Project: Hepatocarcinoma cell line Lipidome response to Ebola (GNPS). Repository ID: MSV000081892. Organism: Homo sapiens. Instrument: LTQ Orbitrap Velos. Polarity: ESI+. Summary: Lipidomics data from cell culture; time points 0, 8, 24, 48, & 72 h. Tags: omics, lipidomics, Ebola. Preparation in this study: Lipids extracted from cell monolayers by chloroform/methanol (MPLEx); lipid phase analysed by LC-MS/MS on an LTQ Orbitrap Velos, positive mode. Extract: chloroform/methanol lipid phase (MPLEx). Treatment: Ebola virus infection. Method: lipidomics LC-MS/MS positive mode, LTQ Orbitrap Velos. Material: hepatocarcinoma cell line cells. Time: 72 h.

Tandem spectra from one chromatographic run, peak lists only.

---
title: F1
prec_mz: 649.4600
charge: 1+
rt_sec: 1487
mzs: [347.2664, 348.3004, 385.3596, 386.3308, 441.4407, 442.3741, 443.3427, 591.7569, 592.5414, 593.5042]
intensities: [0.055, 0.051, 0.067, 0.093, 0.463, 1.000, 0.120, 0.062, 0.407, 0.092]

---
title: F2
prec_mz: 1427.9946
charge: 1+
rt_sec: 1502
mzs: [575.5247, 576.5288, 577.5966, 578.5584, 849.6615, 850.5990, 851.5492, 852.5739, 853.5543, 879.7166]
intensities: [0.143, 0.426, 0.303, 0.263, 0.239, 0.509, 0.888, 1.000, 0.759, 0.137]

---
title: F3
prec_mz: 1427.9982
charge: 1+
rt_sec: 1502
mzs: [95.0855, 256.9589, 274.9696, 275.9734, 276.9732, 575.5045, 576.5076, 577.5115, 578.5130, 1328.9078]
intensities: [0.053, 0.116, 1.000, 0.179, 0.184, 0.215, 0.338, 0.452, 0.172, 0.049]

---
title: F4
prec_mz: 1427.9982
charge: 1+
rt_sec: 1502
mzs: [575.5335, 576.5702, 577.5573, 578.5928, 849.5645, 850.5930, 851.6173, 852.5997, 878.5808, 879.7362]
intensities: [0.183, 0.289, 0.279, 0.111, 0.301, 0.698, 1.000, 0.660, 0.114, 0.132]

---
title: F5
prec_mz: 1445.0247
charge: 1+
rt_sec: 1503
mzs: [849.5549, 850.5853, 851.5287, 852.5856, 853.8154, 867.6775, 868.7020, 869.6409, 871.6079, 1424.1057]
intensities: [0.687, 0.400, 0.931, 0.876, 0.412, 0.519, 1.000, 0.422, 0.396, 0.517]

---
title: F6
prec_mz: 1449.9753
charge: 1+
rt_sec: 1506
mzs: [573.6087, 575.5982, 601.6160, 603.6267, 831.5984, 847.6190, 849.5869, 857.6512, 875.6309, 877.6305]
intensities: [0.070, 0.344, 0.352, 0.081, 0.043, 0.218, 0.924, 0.051, 1.000, 0.220]

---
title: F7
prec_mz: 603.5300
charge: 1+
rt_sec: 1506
mzs: [135.1126, 247.2536, 263.2223, 264.2690, 265.2628, 266.2647, 319.2994, 320.2863, 321.3092, 529.5485]
intensities: [0.114, 0.210, 0.123, 0.111, 1.000, 0.190, 0.117, 0.156, 0.239, 0.150]

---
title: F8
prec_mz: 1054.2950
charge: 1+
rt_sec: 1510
mzs: [149.0450, 221.0845, 225.0433, 281.0515, 285.0098, 299.0621, 341.0179, 355.0705, 356.0707, 359.0287]
intensities: [0.867, 1.000, 0.636, 0.873, 0.450, 0.761, 0.559, 0.998, 0.546, 0.556]

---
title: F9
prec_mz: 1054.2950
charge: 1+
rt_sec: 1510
mzs: [149.0450, 221.0846, 225.0432, 281.0514, 285.0099, 299.0621, 341.0181, 355.0705, 359.0289, 415.0373]
intensities: [0.649, 0.824, 0.558, 0.788, 0.423, 0.707, 0.563, 1.000, 0.573, 0.350]

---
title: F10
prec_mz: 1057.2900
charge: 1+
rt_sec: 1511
mzs: [149.0449, 221.0845, 225.0432, 281.0514, 299.0618, 341.0180, 355.0703, 356.0704, 357.0675, 359.0285]
intensities: [0.907, 1.000, 0.690, 0.723, 0.701, 0.479, 0.857, 0.624, 0.431, 0.494]

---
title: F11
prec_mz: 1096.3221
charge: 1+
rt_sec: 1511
mzs: [419.1649, 815.0591, 983.2236, 997.1824, 1037.4211, 1059.2668, 1075.1669, 1079.1971, 1080.2579, 1088.5417]
intensities: [0.322, 0.339, 0.264, 0.312, 0.463, 0.293, 0.367, 1.000, 0.875, 0.300]

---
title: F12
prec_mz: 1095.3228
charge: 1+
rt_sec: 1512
mzs: [615.4964, 646.5115, 670.1375, 711.4849, 905.5157, 1035.8701, 1039.9861, 1050.1002, 1078.2577, 1078.9689]
intensities: [0.293, 0.344, 0.375, 0.447, 0.295, 0.435, 0.431, 0.314, 1.000, 0.327]

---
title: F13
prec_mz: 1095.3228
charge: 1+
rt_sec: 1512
mzs: [708.2466, 764.7182, 813.8434, 920.1287, 950.8462, 1011.1722, 1037.0657, 1075.3834, 1076.1459, 1077.9709]
intensities: [0.371, 0.362, 0.496, 0.587, 0.578, 0.655, 0.446, 1.000, 0.773, 0.476]

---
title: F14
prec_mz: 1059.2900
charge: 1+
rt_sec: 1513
mzs: [283.1315, 355.0963, 356.1153, 357.1111, 358.1140, 359.0768, 431.1166, 432.1176, 505.1382, 506.1808]
intensities: [0.304, 0.513, 0.706, 1.000, 0.503, 0.328, 0.403, 0.295, 0.292, 0.303]

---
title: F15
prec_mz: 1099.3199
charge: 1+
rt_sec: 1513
mzs: [643.5307, 661.7711, 865.9832, 895.1488, 1037.0659, 1039.5768, 1063.0444, 1075.0345, 1081.8583, 1088.4578]
intensities: [0.315, 0.267, 0.190, 0.339, 0.179, 0.608, 0.233, 0.200, 1.000, 0.330]

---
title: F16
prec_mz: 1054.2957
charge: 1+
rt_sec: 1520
mzs: [149.0450, 221.0846, 225.0432, 281.0514, 285.0103, 299.0622, 341.0177, 355.0706, 359.0292, 415.0376]
intensities: [0.627, 0.789, 0.508, 0.738, 0.345, 0.647, 0.549, 1.000, 0.501, 0.316]

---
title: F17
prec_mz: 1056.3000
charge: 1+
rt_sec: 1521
mzs: [281.0610, 355.0599, 356.1167, 357.1152, 429.1330, 430.2776, 431.1447, 503.0538, 504.1844, 505.1289]
intensities: [0.450, 1.000, 0.367, 0.630, 0.379, 0.269, 0.241, 0.345, 0.299, 0.351]

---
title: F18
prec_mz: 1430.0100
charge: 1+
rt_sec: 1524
mzs: [576.5682, 577.5885, 578.5809, 579.6525, 603.6274, 850.5927, 851.5585, 852.5305, 853.5588, 854.5706]
intensities: [0.247, 0.259, 0.258, 0.271, 0.239, 0.555, 0.892, 1.000, 0.952, 0.496]

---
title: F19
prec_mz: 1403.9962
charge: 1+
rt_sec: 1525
mzs: [550.6726, 577.7332, 824.6395, 825.7384, 826.6853, 827.7292, 852.6450, 853.6317, 854.5844, 1386.2378]
intensities: [0.321, 0.309, 0.454, 0.410, 1.000, 0.405, 0.521, 0.639, 0.626, 0.310]

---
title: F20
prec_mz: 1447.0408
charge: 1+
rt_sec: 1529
mzs: [575.9680, 576.7324, 851.7316, 853.6271, 854.7178, 855.7407, 867.6488, 871.5647, 872.6312, 1429.2668]
intensities: [0.111, 0.104, 0.134, 0.270, 0.229, 0.128, 0.117, 1.000, 0.152, 0.275]

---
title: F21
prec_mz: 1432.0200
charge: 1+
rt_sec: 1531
mzs: [854.6274, 855.5327, 1063.7396, 1160.0642, 1286.0562, 1371.4673, 1378.5859, 1395.5942, 1413.1027, 1414.1202]
intensities: [0.579, 0.548, 0.550, 0.456, 0.413, 0.598, 0.526, 0.782, 0.506, 1.000]

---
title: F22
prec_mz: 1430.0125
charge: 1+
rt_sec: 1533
mzs: [575.5198, 577.6338, 578.6852, 849.8575, 850.6816, 851.6527, 852.6227, 853.6747, 854.6863, 1411.2675]
intensities: [0.311, 0.293, 0.333, 0.446, 0.629, 1.000, 0.811, 0.718, 0.466, 0.368]

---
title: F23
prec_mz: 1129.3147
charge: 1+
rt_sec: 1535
mzs: [149.0450, 221.0845, 225.0433, 281.0515, 285.0097, 299.0622, 341.0182, 355.0705, 356.0714, 359.0288]
intensities: [0.781, 1.000, 0.719, 0.767, 0.454, 0.767, 0.693, 0.863, 0.397, 0.667]

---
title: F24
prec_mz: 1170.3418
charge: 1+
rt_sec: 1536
mzs: [636.6108, 755.7258, 802.4149, 909.8601, 919.6276, 1014.0602, 1086.9213, 1114.9739, 1153.1686, 1154.2476]
intensities: [0.183, 0.181, 0.192, 0.213, 0.216, 0.264, 0.248, 0.460, 0.687, 1.000]

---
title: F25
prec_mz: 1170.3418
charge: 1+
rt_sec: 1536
mzs: [446.3104, 606.6298, 861.6904, 927.8214, 1027.0612, 1027.8507, 1067.5699, 1110.5326, 1114.1182, 1133.8469]
intensities: [0.287, 0.148, 0.134, 0.196, 0.152, 0.207, 0.280, 1.000, 0.422, 0.348]

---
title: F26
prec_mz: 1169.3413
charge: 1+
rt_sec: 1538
mzs: [605.7157, 995.6877, 1109.3112, 1109.9764, 1113.8162, 1133.1176, 1134.1587, 1141.8020, 1151.2744, 1152.1906]
intensities: [0.221, 0.178, 0.192, 0.350, 0.267, 0.193, 0.239, 0.353, 1.000, 0.388]

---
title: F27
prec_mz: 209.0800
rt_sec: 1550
mzs: [149.0384, 167.0460, 191.0411]
intensities: [1.000, 0.439, 0.785]

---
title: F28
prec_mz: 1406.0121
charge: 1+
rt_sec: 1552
mzs: [826.6530, 827.7841, 1149.2922, 1320.8892, 1345.3717, 1346.3762, 1347.4871, 1387.2917, 1388.3020, 1389.2820]
intensities: [0.344, 0.337, 0.281, 0.487, 0.490, 0.607, 0.329, 1.000, 0.866, 0.663]

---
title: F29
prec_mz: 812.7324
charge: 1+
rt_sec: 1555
mzs: [513.4926, 539.5535, 540.3020, 541.5323, 549.5359, 567.4896, 627.6047, 795.7656]
intensities: [0.038, 0.828, 0.032, 1.000, 0.198, 0.030, 0.030, 0.057]

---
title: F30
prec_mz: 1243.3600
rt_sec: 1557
mzs: [823.6774, 845.5043, 858.7632, 896.0656, 903.7946, 923.0012, 1183.3625, 1184.0098, 1225.1863, 1226.2162]
intensities: [0.117, 0.189, 0.118, 0.120, 0.120, 0.220, 0.288, 0.139, 1.000, 0.675]

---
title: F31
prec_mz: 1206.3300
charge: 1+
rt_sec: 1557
mzs: [281.0736, 282.2109, 341.0029, 355.0870, 356.1249, 357.2119, 429.0438, 430.1515, 431.1073, 505.2041]
intensities: [0.556, 0.488, 0.649, 1.000, 0.641, 0.559, 0.975, 0.658, 0.860, 0.486]

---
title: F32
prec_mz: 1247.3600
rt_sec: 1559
mzs: [783.7993, 1018.1270, 1046.2723, 1101.4569, 1204.3728, 1208.0049, 1210.0634, 1214.1832, 1229.2745, 1230.1653]
intensities: [0.268, 0.256, 0.292, 0.254, 0.289, 0.322, 0.727, 0.254, 1.000, 0.696]

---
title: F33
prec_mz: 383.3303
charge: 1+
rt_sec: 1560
mzs: [157.1837, 163.1501, 247.2921, 253.2478, 295.2765, 309.3372, 323.3242, 327.1093, 365.3317, 366.1189]
intensities: [0.091, 0.067, 0.156, 0.153, 0.075, 0.066, 0.127, 0.253, 1.000, 0.068]

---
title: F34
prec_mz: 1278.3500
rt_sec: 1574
mzs: [281.1712, 355.0901, 356.2149, 357.1522, 429.1899, 430.1302, 431.1835, 503.1902, 504.1874, 505.2017]
intensities: [0.382, 1.000, 0.350, 0.251, 0.720, 0.555, 0.400, 0.455, 0.274, 0.234]

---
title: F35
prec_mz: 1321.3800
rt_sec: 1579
mzs: [901.5096, 922.7822, 925.8824, 972.7916, 1051.7015, 1235.9976, 1258.5393, 1280.6311, 1286.1769, 1303.2563]
intensities: [0.209, 0.273, 0.214, 0.418, 0.265, 0.340, 0.217, 0.298, 0.214, 1.000]

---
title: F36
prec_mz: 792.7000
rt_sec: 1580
mzs: [494.5042, 519.5901, 520.5243, 521.5345, 522.5567, 547.5743, 548.5569, 549.5632, 774.7939, 775.8109]
intensities: [0.274, 0.407, 1.000, 0.815, 0.327, 0.317, 0.676, 0.489, 0.242, 0.323]

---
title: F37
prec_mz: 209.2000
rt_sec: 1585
mzs: [149.0228, 167.0064, 191.1009]
intensities: [1.000, 0.546, 0.832]

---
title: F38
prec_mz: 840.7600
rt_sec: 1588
mzs: [495.4851, 519.5037, 541.5211, 567.5504, 577.5552, 823.7986]
intensities: [0.067, 0.036, 1.000, 0.499, 0.155, 0.108]

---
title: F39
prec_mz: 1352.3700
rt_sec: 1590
mzs: [281.1044, 325.1612, 341.0884, 355.0865, 356.0961, 357.1031, 429.1676, 430.1456, 431.2129, 503.2643]
intensities: [0.226, 0.257, 0.423, 1.000, 0.462, 0.324, 0.971, 0.483, 0.302, 0.338]

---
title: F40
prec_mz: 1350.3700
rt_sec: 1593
mzs: [281.0018, 325.0156, 326.9659, 341.0031, 355.0673, 358.9367, 415.0971, 429.0612, 503.1157, 1333.1818]
intensities: [0.269, 0.149, 0.080, 0.429, 0.919, 0.108, 0.083, 1.000, 0.450, 0.070]

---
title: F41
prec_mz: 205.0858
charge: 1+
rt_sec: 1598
mzs: [132.1633, 143.9082, 159.0017, 159.1169, 163.0766, 163.1112, 195.2395, 205.0864]
intensities: [0.147, 0.148, 0.138, 0.548, 0.193, 0.339, 0.164, 1.000]

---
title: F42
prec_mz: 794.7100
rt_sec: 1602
mzs: [494.4960, 520.5314, 521.5715, 522.5357, 523.5078, 548.5499, 549.5597, 550.5767, 551.5687, 776.7695]
intensities: [0.259, 0.185, 0.525, 1.000, 0.476, 0.397, 0.319, 0.357, 0.178, 0.205]

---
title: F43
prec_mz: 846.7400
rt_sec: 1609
mzs: [546.5568, 547.5397, 548.5547, 549.5275, 573.5471, 574.5776, 575.5759, 603.6013, 811.8256, 829.8408]
intensities: [0.206, 0.387, 0.647, 0.582, 0.196, 0.714, 0.804, 0.172, 0.156, 1.000]

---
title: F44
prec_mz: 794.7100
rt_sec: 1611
mzs: [496.5341, 520.5542, 521.5363, 522.5397, 523.5305, 548.5507, 549.5754, 550.5753, 551.5786, 777.8760]
intensities: [0.111, 0.128, 0.429, 1.000, 0.762, 0.214, 0.274, 0.300, 0.245, 0.111]

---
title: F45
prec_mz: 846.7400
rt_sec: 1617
mzs: [547.5903, 548.5568, 549.5527, 573.6262, 574.6040, 575.5782, 576.5835, 577.5675, 811.8302, 829.8718]
intensities: [0.287, 0.576, 0.553, 0.304, 0.833, 1.000, 0.211, 0.197, 0.179, 0.987]

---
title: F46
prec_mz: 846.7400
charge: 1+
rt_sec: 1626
mzs: [522.5349, 523.5270, 549.5316, 550.5398, 551.5515, 574.5537, 575.5689, 576.5635, 577.5472, 829.7961]
intensities: [0.466, 0.399, 0.475, 0.498, 0.561, 0.478, 0.800, 0.709, 0.687, 1.000]

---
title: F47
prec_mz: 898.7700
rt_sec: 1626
mzs: [548.5259, 574.5305, 575.5626, 576.5424, 600.5812, 601.5937, 626.5839, 627.5833, 880.9075, 881.8552]
intensities: [0.150, 0.200, 0.197, 0.213, 0.177, 0.139, 0.343, 0.197, 0.894, 1.000]

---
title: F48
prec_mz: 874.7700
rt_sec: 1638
mzs: [573.5485, 574.5867, 575.5822, 576.5478, 577.5612, 601.6110, 602.5859, 603.5818, 856.8300, 857.8464]
intensities: [0.259, 0.796, 0.769, 0.899, 0.621, 0.220, 0.698, 0.571, 0.486, 1.000]

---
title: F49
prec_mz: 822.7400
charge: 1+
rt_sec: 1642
mzs: [522.5773, 523.5731, 524.5611, 548.5770, 549.6079, 550.6024, 551.5632, 576.5984, 577.6078, 805.8770]
intensities: [0.162, 0.170, 0.141, 0.240, 0.556, 0.924, 1.000, 0.117, 0.170, 0.142]

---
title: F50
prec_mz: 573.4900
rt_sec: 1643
mzs: [135.0618, 237.2473, 245.2560, 263.2352, 311.2749, 319.2943, 337.3124, 339.3289, 499.5037, 517.4816]
intensities: [0.113, 0.310, 0.249, 0.270, 1.000, 0.435, 0.929, 0.287, 0.243, 0.198]

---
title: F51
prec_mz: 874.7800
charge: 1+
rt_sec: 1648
mzs: [574.5833, 575.5862, 576.5979, 577.5904, 601.6134, 602.6180, 603.6110, 839.8699, 856.8889, 857.8717]
intensities: [0.355, 0.460, 0.641, 0.572, 0.299, 0.554, 0.579, 0.201, 0.257, 1.000]

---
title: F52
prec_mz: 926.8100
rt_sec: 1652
mzs: [575.5562, 576.5511, 602.5633, 625.5853, 626.5555, 627.5621, 628.5800, 654.6071, 908.8315, 909.8123]
intensities: [0.125, 0.215, 0.136, 0.088, 0.203, 0.143, 0.165, 0.182, 1.000, 0.611]

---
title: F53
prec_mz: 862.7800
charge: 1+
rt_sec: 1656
mzs: [562.5646, 563.5522, 564.5477, 565.5506, 576.5695, 577.5385, 589.5753, 590.5851, 591.5742, 845.8210]
intensities: [0.552, 0.807, 0.512, 0.480, 0.796, 0.800, 0.513, 0.881, 0.854, 1.000]

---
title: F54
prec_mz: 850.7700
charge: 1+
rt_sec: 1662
mzs: [549.6382, 550.6115, 551.5692, 575.6512, 576.6538, 577.6386, 578.6517, 579.6315, 604.6407, 833.9104]
intensities: [0.391, 1.000, 0.717, 0.192, 0.538, 0.616, 0.504, 0.435, 0.168, 0.305]

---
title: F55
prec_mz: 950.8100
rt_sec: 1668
mzs: [577.5831, 601.6031, 603.5903, 627.6123, 629.5945, 651.5986, 653.5843, 677.6392, 915.8514, 933.8712]
intensities: [0.167, 0.217, 1.000, 0.228, 0.145, 0.348, 0.086, 0.082, 0.066, 0.795]

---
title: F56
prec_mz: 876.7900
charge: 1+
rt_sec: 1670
mzs: [575.6025, 576.5721, 577.5859, 578.5815, 579.6052, 602.6231, 603.6246, 604.6179, 605.6260, 859.8859]
intensities: [0.383, 1.000, 0.993, 0.484, 0.348, 0.349, 0.517, 0.687, 0.623, 0.627]

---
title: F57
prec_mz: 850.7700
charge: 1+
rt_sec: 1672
mzs: [549.5756, 550.5828, 551.5527, 552.5490, 553.5590, 576.6050, 577.5967, 578.5809, 579.5680, 833.9515]
intensities: [0.222, 0.640, 0.630, 0.234, 0.219, 0.563, 0.863, 0.921, 1.000, 0.221]

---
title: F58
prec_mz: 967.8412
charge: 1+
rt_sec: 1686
mzs: [617.6649, 619.6700, 629.7401, 641.6697, 642.6721, 643.6967, 667.7211, 668.7049, 949.9817, 951.0065]
intensities: [0.134, 0.108, 0.106, 0.134, 0.125, 0.112, 0.230, 0.192, 1.000, 0.890]

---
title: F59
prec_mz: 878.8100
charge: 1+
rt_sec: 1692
mzs: [576.6774, 577.7022, 578.6471, 579.5922, 603.6556, 604.6586, 605.6390, 606.6291, 860.9661, 861.9146]
intensities: [0.050, 0.405, 1.000, 0.627, 0.144, 0.422, 0.318, 0.046, 0.091, 0.174]

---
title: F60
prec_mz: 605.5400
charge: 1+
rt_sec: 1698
mzs: [135.1255, 149.1598, 248.2925, 265.2923, 266.2903, 321.3380, 322.3515, 339.3454, 340.3524, 530.5895]
intensities: [0.110, 0.103, 0.190, 1.000, 0.758, 0.157, 0.151, 0.241, 0.298, 0.225]
